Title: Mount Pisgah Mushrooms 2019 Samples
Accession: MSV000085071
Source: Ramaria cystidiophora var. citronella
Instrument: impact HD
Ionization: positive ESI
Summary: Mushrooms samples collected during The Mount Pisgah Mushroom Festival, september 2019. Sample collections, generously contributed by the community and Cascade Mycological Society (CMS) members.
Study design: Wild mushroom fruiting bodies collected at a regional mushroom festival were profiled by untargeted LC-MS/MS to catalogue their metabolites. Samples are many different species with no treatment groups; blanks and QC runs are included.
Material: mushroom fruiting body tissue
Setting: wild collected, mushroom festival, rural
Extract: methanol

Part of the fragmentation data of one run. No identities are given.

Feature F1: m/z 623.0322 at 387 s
         m/e           RA
     331.943            9
     351.951            6
     353.946            6
     393.963           16
     413.968           10
     415.964           10
     454.276            9
     455.982           12
     475.990           21
     477.986           31
     540.004           76
     541.005            9
     558.014           28
     623.031          100

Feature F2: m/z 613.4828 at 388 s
         m/e           RA
      95.057            7
     119.057            6
     145.079            5
     147.093            5
     161.111            8
     175.126            5
     187.129            7
     231.194            6
     440.256            6
     521.434            9
     522.433            5
     595.473            9
     596.466            5
     613.483          100

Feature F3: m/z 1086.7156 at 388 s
         m/e           RA
     282.266            5
     300.279            4
     664.625          100
     665.628           48
     666.631           12

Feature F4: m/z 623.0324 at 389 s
         m/e           RA
     331.945            6
     351.949            8
     393.964           25
     413.969           12
     415.966           10
     454.272            9
     455.982           12
     457.978            7
     475.988           12
     477.984           33
     540.004           79
     541.003            9
     558.016           26
     623.032          100

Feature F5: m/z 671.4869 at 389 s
         m/e           RA
     301.201            4
     319.216           11
     320.211            4
     325.226            6
     375.242           11
     376.238            3
     573.476            3
     575.504            6
     576.500            4
     651.413            3
     668.430            5
     668.464            4
     669.474           14
     671.486          100

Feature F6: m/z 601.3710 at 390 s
         m/e           RA
      81.039           15
      95.057           10
     107.055            9
     109.075           14
     147.096            9
     177.108           10
     275.186           13
     431.197           16
     581.377           23
     582.384           16
     599.348           13
     599.396           38
     599.496           24
     601.370          100

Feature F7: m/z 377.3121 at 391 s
         m/e           RA
      93.041            5
     142.054            6
     149.108           10
     155.064            6
     157.079          100
     158.082            9
     159.095           65
     160.103            5
     171.095            8
     197.115            5
     237.145            5
     251.166            7
     253.180            8
     377.312           79

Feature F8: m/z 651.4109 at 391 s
         m/e           RA
     146.022           11
     372.208            7
     437.243            8
     463.227            8
     467.222           15
     479.223            8
     481.237           31
     603.391           13
     631.378           45
     632.387           14
     633.396           13
     648.409           15
     649.396           58
     651.407          100

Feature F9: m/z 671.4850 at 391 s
         m/e           RA
     317.197           21
     318.200            6
     335.209            4
     373.224           12
     374.233            3
     375.243            3
     669.471          100
     671.483           28

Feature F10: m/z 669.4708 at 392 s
         m/e           RA
     317.198           26
     318.199            8
     319.214            2
     352.276            6
     353.276            5
     373.226           12
     375.242            4
     575.500            2
     622.027            5
     666.501           11
     667.399            4
     667.453            4
     667.502            6
     669.471          100

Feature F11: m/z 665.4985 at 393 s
         m/e           RA
     142.027           13
     160.038           14
     317.200           42
     352.276           10
     353.221           11
     369.214            8
     373.229           11
     622.030           25
     645.359           38
     646.364            9
     662.427            9
     663.368           10
     663.408           18
     665.497          100

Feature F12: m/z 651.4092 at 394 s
         m/e           RA
     109.073            7
     125.063            6
     146.022           12
     339.278            7
     370.217            6
     449.216           13
     481.236           50
     482.242           16
     631.377            9
     636.457            7
     648.412           23
     649.391           23
     649.444           15
     651.407          100

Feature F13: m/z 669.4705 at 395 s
         m/e           RA
     317.198           25
     318.200            8
     333.195            3
     335.256            2
     373.226           16
     374.225            3
     375.247            4
     496.259            3
     575.501            4
     622.029            7
     666.426            7
     666.495            6
     667.459            8
     669.470          100

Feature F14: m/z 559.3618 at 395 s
         m/e           RA
      95.057            6
     251.041            8
     271.157           10
     299.149            8
     317.163           15
     319.179           26
     333.194           15
     377.187            6
     379.207            9
     453.331            8
     481.328          100
     482.332           31
     483.334            8
     527.337           13

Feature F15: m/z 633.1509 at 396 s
         m/e           RA
     277.201           18
     337.265           25
     338.265           10
     350.184           14
     461.208           48
     463.225           29
     464.229           11
     466.280           19
     571.394            9
     613.327            9
     613.485            9
     630.399           12
     631.381          100
     633.155           78

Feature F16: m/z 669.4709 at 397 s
         m/e           RA
     146.022            6
     317.198           33
     333.189            6
     369.220            6
     373.227           24
     389.225            8
     391.238            6
     499.304            6
     575.509            6
     622.024           26
     666.433           22
     666.488           21
     667.455          100
     669.468           95

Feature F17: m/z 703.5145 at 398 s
         m/e           RA
     109.073            1
     337.264            5
     338.272            1
     367.237           25
     368.239            6
     423.265            9
     424.269            1
     561.483            4
     602.517            2
     700.438            1
     700.488            2
     701.423            2
     701.497            5
     703.513          100

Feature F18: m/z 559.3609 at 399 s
         m/e           RA
     271.157           13
     273.166            7
     317.168           17
     318.165            8
     319.180           22
     331.182            9
     333.197           14
     377.189           11
     481.328          100
     482.331           38
     483.333           10
     499.336            9
     527.333           12
     559.368           10

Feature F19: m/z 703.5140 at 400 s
         m/e           RA
     337.265            3
     338.268            1
     367.236           22
     368.241            5
     369.242            1
     423.265           11
     424.268            3
     531.367            1
     561.483            1
     701.501            2
     703.514          100

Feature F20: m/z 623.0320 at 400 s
         m/e           RA
     331.948            8
     351.950            6
     393.965           16
     413.971           10
     415.965           11
     455.980           16
     475.988           18
     477.985           37
     540.003           88
     541.004           10
     558.015           27
     620.408           23
     620.912           11
     623.033          100

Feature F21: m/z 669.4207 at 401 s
         m/e           RA
      95.057           14
     317.202           19
     333.194          100
     334.200           17
     337.263           14
     369.214           18
     375.242           12
     389.222           17
     575.504           12
     622.027           27
     666.437           24
     667.393           11
     667.455           75
     669.417           51

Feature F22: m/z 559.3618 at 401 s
         m/e           RA
     243.197            6
     261.207            6
     299.150            5
     317.163           11
     319.181           18
     333.192           15
     347.175            6
     377.188            9
     379.205           10
     453.326           12
     481.327          100
     482.330           35
     527.333           12
     528.338            5

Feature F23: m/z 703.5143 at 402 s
         m/e           RA
     109.074            1
     337.264            3
     338.267            1
     367.237           20
     368.241            5
     369.238            1
     423.266           12
     424.267            4
     561.481            2
     562.495            1
     700.469            2
     701.405            1
     701.499            3
     703.514          100

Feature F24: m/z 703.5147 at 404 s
         m/e           RA
     337.264            3
     367.239           16
     368.241            3
     423.266           15
     424.266            4
     531.357            2
     547.352            1
     561.485            4
     602.505            2
     603.539            2
     675.463            1
     700.473            3
     701.490            7
     703.514          100

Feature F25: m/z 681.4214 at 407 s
         m/e           RA
     199.037           15
     335.185            5
     337.184            7
     349.183            6
     367.206           12
     368.216            7
     369.219           37
     370.220           12
     509.354            5
     663.411           15
     665.434            6
     678.452            9
     679.445           17
     681.421          100

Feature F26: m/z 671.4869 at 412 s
         m/e           RA
     109.074            2
     305.199            2
     335.209           29
     336.212            5
     337.229            2
     337.265            5
     391.239            7
     392.241            3
     561.371            2
     575.501            2
     636.446            2
     669.432            6
     669.460            7
     671.488          100

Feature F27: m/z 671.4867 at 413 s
         m/e           RA
     296.209            2
     335.209           22
     336.212            5
     337.262            3
     369.205            1
     391.237            6
     392.243            2
     575.499            3
     636.456            4
     637.457            3
     668.465            4
     669.409            2
     669.469            3
     671.488          100

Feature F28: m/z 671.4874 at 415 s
         m/e           RA
      95.057            1
     335.210           30
     336.214            5
     337.264            4
     391.239            9
     392.240            2
     531.364            2
     575.500            1
     668.462            1
     669.470            1
     671.487          100

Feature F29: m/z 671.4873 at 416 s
         m/e           RA
     333.197            1
     335.210           21
     336.212            4
     337.218            1
     337.263            4
     338.269            1
     391.238            9
     392.243            2
     575.497            1
     669.414            1
     669.470            1
     671.487          100

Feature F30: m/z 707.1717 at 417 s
         m/e           RA
     269.163            9
     337.265           43
     338.267           10
     351.245           10
     367.237           16
     423.265           17
     491.365           14
     531.402           27
     551.332            9
     613.480           12
     703.518           15
     704.512           14
     705.529          100
     707.175           50

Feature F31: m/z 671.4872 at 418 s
         m/e           RA
     333.194            1
     335.210           20
     336.211            4
     337.217            1
     337.264            4
     338.267            1
     391.237            8
     392.242            2
     531.359            1
     557.382            1
     571.397            1
     575.504            1
     669.471            6
     671.487          100

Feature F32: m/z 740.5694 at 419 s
         m/e           RA
     163.986           24
     243.195           13
     260.223          100
     261.226           20
     278.234           11
     300.278           16
     396.340           12
     542.490           25
     543.494           12
     560.501           17
     575.502           11
     597.485           14
     601.518           20
     738.507           14

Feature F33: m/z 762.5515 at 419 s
         m/e           RA
     163.987            2
     167.960            1
     184.054            1
     452.267            1
     480.288            1
     539.309            1
     575.505            2
     576.506            1
     601.514            1
     623.500            1
     721.480            1
     749.477            2
     760.488            5
     762.553          100

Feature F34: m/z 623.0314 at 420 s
         m/e           RA
     331.943            9
     351.949            7
     353.944            5
     393.964           15
     413.971           10
     415.965            9
     455.983           16
     475.990           21
     477.984           27
     540.003           87
     541.008            7
     558.014           27
     623.032          100

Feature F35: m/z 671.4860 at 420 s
         m/e           RA
     333.194           21
     334.200            5
     335.208            6
     337.265            6
     338.266            4
     389.226            5
     575.505            7
     668.438            5
     669.410            8
     669.473          100
     671.485           33

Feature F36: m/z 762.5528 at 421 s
         m/e           RA
     120.941            4
     163.988           10
     184.054           10
     185.973            6
     504.249            3
     575.501           17
     576.510            6
     577.510            4
     601.516            7
     623.501           10
     718.579            4
     721.474            4
     760.491           44
     762.552          100

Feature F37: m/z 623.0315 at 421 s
         m/e           RA
     291.926            4
     331.943            7
     351.950            6
     393.965           16
     413.973           11
     415.967           12
     455.982           12
     457.981            5
     475.991           11
     477.986           29
     540.004           74
     541.009            9
     558.017           23
     623.033          100

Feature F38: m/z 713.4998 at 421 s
         m/e           RA
      95.056            4
     123.091            3
     239.221            5
     263.222            5
     306.268            4
     377.219            3
     575.502          100
     576.505           29
     577.508            3
     713.497           10

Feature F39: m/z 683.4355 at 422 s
         m/e           RA
     199.040            5
     337.189            4
     347.211           24
     348.214            6
     369.218           14
     370.219            4
     375.239            2
     403.242            4
     561.484            2
     665.429            3
     666.437            2
     680.450            3
     681.460            5
     683.436          100

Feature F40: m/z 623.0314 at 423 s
         m/e           RA
     331.944            8
     351.950            5
     393.966           17
     413.970           11
     415.966            9
     455.981           14
     475.990           15
     477.984           28
     478.984            5
     540.004           80
     541.005            8
     558.013           22
     621.457            5
     623.032          100

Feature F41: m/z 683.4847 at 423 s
         m/e           RA
     199.041            5
     337.190            6
     347.211           54
     348.211            8
     369.217           30
     370.231            7
     403.233           14
     510.335           16
     665.425            9
     680.439           14
     680.502            5
     681.458            7
     681.513            5
     683.486          100

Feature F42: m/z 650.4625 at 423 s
         m/e           RA
     109.073            9
     146.021            8
     293.198            9
     294.196           18
     317.199            8
     337.263            8
     618.437          100
     619.438           37
     620.437            9
     647.409           20
     647.487           10
     648.407           14
     648.467           14
     650.463           13

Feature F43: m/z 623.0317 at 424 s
         m/e           RA
     331.942            8
     351.951            5
     393.965           12
     413.970            7
     415.966           10
     455.982           10
     475.988           14
     477.986           27
     540.004           69
     541.008            7
     558.015           21
     620.449            7
     621.453            6
     623.032          100

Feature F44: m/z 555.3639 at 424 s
         m/e           RA
     184.868            7
     313.170           16
     352.244            6
     537.355            5
     552.230            5
     552.354            9
     552.641            8
     553.387           13
     555.364          100

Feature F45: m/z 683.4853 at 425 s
         m/e           RA
     199.040           23
     337.183           13
     347.209           58
     351.210           11
     369.215           56
     403.243           14
     510.344           36
     511.336           17
     665.424           13
     680.452           22
     680.510           13
     681.286           11
     681.492           10
     683.485          100

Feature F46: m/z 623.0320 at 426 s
         m/e           RA
     289.931            7
     331.942            7
     393.964           15
     413.970           10
     415.966            8
     455.984           15
     457.977            6
     475.990           12
     477.986           25
     478.987            6
     540.003           75
     541.004           10
     558.014           22
     623.032          100

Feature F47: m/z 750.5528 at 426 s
         m/e           RA
     747.522            1
     750.552          100

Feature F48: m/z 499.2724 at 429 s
         m/e           RA
     123.056            6
     170.173            5
     184.868            7
     242.196            7
     246.169            5
     264.184            7
     291.226            5
     295.139            5
     296.214           14
     298.226            6
     394.392            6
     395.406            5
     497.379           11
     499.272          100

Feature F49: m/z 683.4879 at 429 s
         m/e           RA
     199.039            2
     329.199           17
     330.199            3
     337.265            5
     347.209            8
     348.215            5
     369.214            3
     403.238            5
     404.245            2
     665.477           13
     666.481            7
     680.475            2
     681.460            2
     683.486          100

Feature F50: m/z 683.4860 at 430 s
         m/e           RA
     199.040            3
     329.199           18
     330.199            4
     337.264            7
     347.212           19
     348.215            7
     369.215            4
     403.237            9
     404.236            3
     665.481            8
     666.484            4
     680.454            5
     681.457            3
     683.485          100

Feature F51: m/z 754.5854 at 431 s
         m/e           RA
     184.054            9
     257.213           13
     274.239          100
     275.244           25
     292.253           12
     300.279           21
     396.341           14
     556.509           32
     557.510           20
     558.522           14
     574.518           19
     575.521           12
     599.503           28
     736.575            9

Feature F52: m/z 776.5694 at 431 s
         m/e           RA
     132.077            1
     184.054            2
     348.276            1
     494.304            1
     575.500            1
     644.511            1
     741.528            1
     742.522            1
     773.436            1
     773.496            1
     773.645            1
     774.440            1
     774.497            1
     776.569          100

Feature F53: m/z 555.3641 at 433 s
         m/e           RA
     134.069            4
     184.866            6
     204.045            4
     311.135            6
     313.167            8
     524.367           10
     537.354            4
     552.355            5
     552.633            6
     553.260            6
     553.390           17
     555.361          100

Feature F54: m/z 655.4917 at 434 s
         m/e           RA
     250.239            1
     268.249            1
     301.203            2
     319.213           10
     320.219            2
     335.249            1
     337.265            4
     338.269            2
     359.245            1
     375.244            5
     376.248            1
     638.601            1
     653.461            1
     655.491          100

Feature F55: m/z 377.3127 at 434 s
         m/e           RA
      83.054           26
     109.074           25
     143.063           24
     155.063           26
     157.078           56
     171.096           27
     183.097           58
     199.129           44
     211.130           36
     237.146           57
     251.165           67
     252.173          100
     253.178           61
     377.310           38

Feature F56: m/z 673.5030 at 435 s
         m/e           RA
      95.057            4
     149.112            4
     163.126            9
     261.206            5
     305.195            5
     333.189            5
     335.209           19
     335.248           18
     337.263           23
     391.240            6
     597.490            5
     615.490            4
     671.491           28
     673.504          100

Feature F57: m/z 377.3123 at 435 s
         m/e           RA
      69.038           33
      81.040           40
      83.055           26
     157.080           54
     183.097           54
     197.113           26
     199.129           29
     211.131           40
     225.148           26
     237.149           58
     251.164           65
     252.173          100
     253.178           41
     377.313           41

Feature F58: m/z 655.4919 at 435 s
         m/e           RA
     268.249            1
     296.210            1
     301.202            2
     319.214           11
     337.264            4
     338.268            1
     359.253            1
     375.242            6
     376.248            2
     620.450            8
     621.458            4
     638.610            2
     653.475            4
     655.491          100

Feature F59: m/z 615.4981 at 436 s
         m/e           RA
      81.040            7
      83.055            7
      95.057            7
     109.076            7
     135.094           11
     149.110            9
     159.096            8
     161.109            7
     163.126            7
     187.128            7
     189.149            7
     287.224            7
     504.416            7
     615.501          100

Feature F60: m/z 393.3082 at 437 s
         m/e           RA
     109.076            5
     197.113            7
     199.093            5
     209.114            6
     214.121            6
     223.131            6
     224.138            9
     241.145            6
     253.143           16
     254.149            5
     267.159            8
     268.169          100
     269.173           27
     393.308           65

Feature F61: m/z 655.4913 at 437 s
         m/e           RA
     268.249            6
     296.211           19
     317.200           10
     319.211            5
     324.242            4
     373.224            5
     506.418            4
     620.453          100
     621.455           50
     622.457           12
     638.613            4
     653.424            5
     653.476           46
     655.490           47

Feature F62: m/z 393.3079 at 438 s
         m/e           RA
     109.074            4
     173.075            4
     183.097            6
     197.113            5
     199.093            4
     209.113            5
     224.138            7
     241.144            6
     253.144           17
     254.149            6
     267.161            8
     268.168          100
     269.173           26
     393.308           54

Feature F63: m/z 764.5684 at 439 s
         m/e           RA
     764.568          100

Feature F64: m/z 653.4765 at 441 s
         m/e           RA
     250.234            3
     268.248           10
     282.271            4
     286.264            3
     317.198           34
     318.202            9
     337.265            3
     338.265            3
     373.226            9
     620.596            3
     638.608           11
     639.610            2
     650.461            5
     653.477          100

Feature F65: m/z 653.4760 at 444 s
         m/e           RA
     238.235            8
     268.247           17
     282.265            8
     299.295            7
     310.298           15
     317.197           40
     319.211            8
     322.223           10
     373.228           12
     620.458           16
     638.609           19
     650.458           33
     651.465           41
     653.475          100

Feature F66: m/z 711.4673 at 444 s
         m/e           RA
      83.055            6
     109.076            6
     149.110            6
     495.268            9
     496.264           12
     551.325           17
     552.324            9
     575.502          100
     599.498            9
     607.389           12
     608.399            7
     643.529           10
     663.451            9
     711.471           21

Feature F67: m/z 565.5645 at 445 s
         m/e           RA
     281.283           13
     282.267           97
     283.271           19
     299.293           24
     300.297            4
     309.316           22
     310.300          100
     311.302           26
     312.305            4
     327.326           23
     328.328            7
     565.560           10

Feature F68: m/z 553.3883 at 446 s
         m/e           RA
     176.046            7
     200.055            5
     263.187            7
     282.267            7
     295.136            5
     313.167          100
     314.175           24
     315.171           13
     331.176            5
     550.627           73
     551.262            5
     551.352           84
     551.630           29
     553.386           59

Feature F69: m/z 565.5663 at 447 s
         m/e           RA
     281.282           20
     282.267           99
     283.267           18
     284.277            4
     299.294           31
     300.298            5
     309.317           15
     310.300          100
     311.303           19
     327.328           29
     328.328            5
     563.380            5
     565.563           11

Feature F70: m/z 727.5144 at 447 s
         m/e           RA
     327.182           13
     353.217            5
     359.206            9
     391.238           15
     397.253            7
     448.264            5
     496.263            5
     664.444            6
     685.436           23
     686.444           15
     724.487            7
     725.488           18
     725.680            6
     727.514          100

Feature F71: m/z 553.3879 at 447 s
         m/e           RA
     164.995            4
     265.241            5
     311.173            7
     313.169           33
     550.629           67
     551.355          100
     551.633           24
     553.395           16

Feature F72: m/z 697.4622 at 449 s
         m/e           RA
     154.989            7
     199.038           12
     263.224            8
     329.199            6
     351.208           11
     369.216           30
     370.220            8
     559.467            5
     597.482            9
     599.501           33
     600.510            9
     694.460            6
     695.482           21
     697.452          100

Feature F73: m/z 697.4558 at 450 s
         m/e           RA
     109.074            4
     199.039           13
     263.222            4
     337.265            4
     351.205           16
     352.206            3
     369.217           35
     370.220           10
     576.510            3
     599.503           18
     600.505            7
     694.460            3
     695.484            6
     697.451          100

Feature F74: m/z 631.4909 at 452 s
         m/e           RA
     135.096            6
     176.046            5
     319.211           16
     337.260            9
     375.243           12
     602.442            5
     628.543            8
     629.478           20
     629.545           12
     631.491          100

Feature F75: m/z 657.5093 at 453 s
         m/e           RA
     132.077            2
     184.868            2
     301.201            3
     319.213           21
     320.210            3
     327.214            2
     337.263            2
     339.278            5
     375.242           11
     376.243            3
     654.437            3
     655.493           62
     655.586            2
     657.508          100

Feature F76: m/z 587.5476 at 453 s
         m/e           RA
     145.053            3
     278.192            2
     345.169            2
     459.326            2
     553.567            2
     558.012            3
     585.407           13
     585.518            3
     587.548          100

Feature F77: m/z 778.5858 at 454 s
         m/e           RA
     184.054           70
     325.199            7
     368.205            2
     507.375            2
     551.363            3
     607.403            5
     643.526           14
     644.531            4
     776.498            2
     776.566            2
     778.585          100

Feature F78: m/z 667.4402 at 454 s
         m/e           RA
      95.056            2
     199.040           27
     200.042            4
     321.192            2
     325.208            2
     327.213            2
     351.205            5
     369.215           49
     370.218            8
     622.032            5
     634.467            7
     664.490            4
     665.433            2
     667.440          100

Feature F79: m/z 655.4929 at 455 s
         m/e           RA
      97.076            2
     317.198            6
     319.213           16
     320.210            3
     323.139            2
     323.181            2
     337.260            4
     373.228            2
     375.239            5
     376.240            4
     653.341            2
     653.426            6
     653.473            4
     655.493          100

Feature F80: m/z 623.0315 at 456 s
         m/e           RA
     331.944           11
     351.952            8
     393.963           23
     413.968           16
     415.970           11
     455.981           14
     475.990           21
     477.985           32
     540.004           90
     541.004            9
     558.015           29
     620.443            7
     621.449            6
     623.034          100

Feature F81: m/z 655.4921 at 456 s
         m/e           RA
     118.061            2
     179.128            2
     194.067            2
     317.199            9
     318.203            4
     319.214           26
     320.220            4
     322.094            2
     337.261            2
     339.277            3
     373.232            3
     375.242            6
     653.426            5
     655.491          100

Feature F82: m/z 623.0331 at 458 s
         m/e           RA
     296.212            9
     393.964           20
     413.969            8
     415.966            9
     455.984           17
     457.980            9
     475.992           13
     477.983           35
     540.003           90
     541.003           11
     558.016           28
     620.449           20
     621.452           13
     623.032          100

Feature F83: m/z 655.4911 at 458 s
         m/e           RA
     121.077            4
     176.045            4
     224.044            4
     317.196           21
     318.214            5
     319.212            4
     346.869            4
     373.222            6
     652.417            7
     653.403           10
     653.465            7
     653.585            4
     655.491          100

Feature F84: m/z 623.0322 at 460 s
         m/e           RA
     289.930            7
     327.221            5
     393.963           19
     413.969            9
     415.964           16
     455.982           13
     475.990           12
     477.982           25
     540.003           77
     541.009            7
     558.013           24
     620.451           26
     621.455           11
     623.030          100

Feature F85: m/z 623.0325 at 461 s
         m/e           RA
     331.944           12
     351.953            6
     393.965           18
     413.975           10
     415.965           12
     455.987           16
     457.977            6
     475.990           19
     477.985           37
     540.003           94
     558.014           20
     620.453           18
     621.448            8
     623.032          100

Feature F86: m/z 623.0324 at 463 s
         m/e           RA
     331.951           10
     351.952           10
     393.964           18
     413.972            9
     415.965            7
     455.985           15
     457.977            8
     475.989           17
     477.985           33
     540.003           96
     541.009            8
     558.016           26
     620.459           11
     623.030          100

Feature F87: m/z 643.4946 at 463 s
         m/e           RA
      95.055            7
     165.106           12
     261.210           12
     289.204          100
     290.208           20
     291.220           18
     335.249           10
     337.263           17
     338.266            9
     345.232            7
     363.242           23
     364.251            7
     640.410           16
     643.497           20

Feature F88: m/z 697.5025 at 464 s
         m/e           RA
     296.211            2
     329.198           22
     330.202            6
     337.261            5
     361.227           14
     362.228            3
     417.254            6
     418.256            2
     599.507            3
     662.499           10
     663.502            5
     665.476            5
     666.485            2
     697.502          100

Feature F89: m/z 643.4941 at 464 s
         m/e           RA
     109.074            6
     121.078            6
     135.093            6
     165.105           10
     261.208           16
     263.220            6
     289.203          100
     290.206           24
     291.220           12
     337.264           31
     338.267            8
     363.244           13
     640.412            8
     643.494           17

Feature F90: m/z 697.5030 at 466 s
         m/e           RA
     329.199           24
     330.202            6
     337.261            6
     338.268            2
     361.226           18
     362.228            5
     417.254            6
     418.256            2
     599.500            2
     601.511            1
     665.477            3
     666.479            1
     667.490            2
     697.502          100

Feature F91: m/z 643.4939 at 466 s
         m/e           RA
     163.091            8
     165.104           10
     261.207           14
     289.203          100
     290.207           21
     291.221           17
     292.221            6
     335.251            8
     337.262           30
     363.243           16
     626.493            5
     640.404           15
     641.417            5
     643.493           10
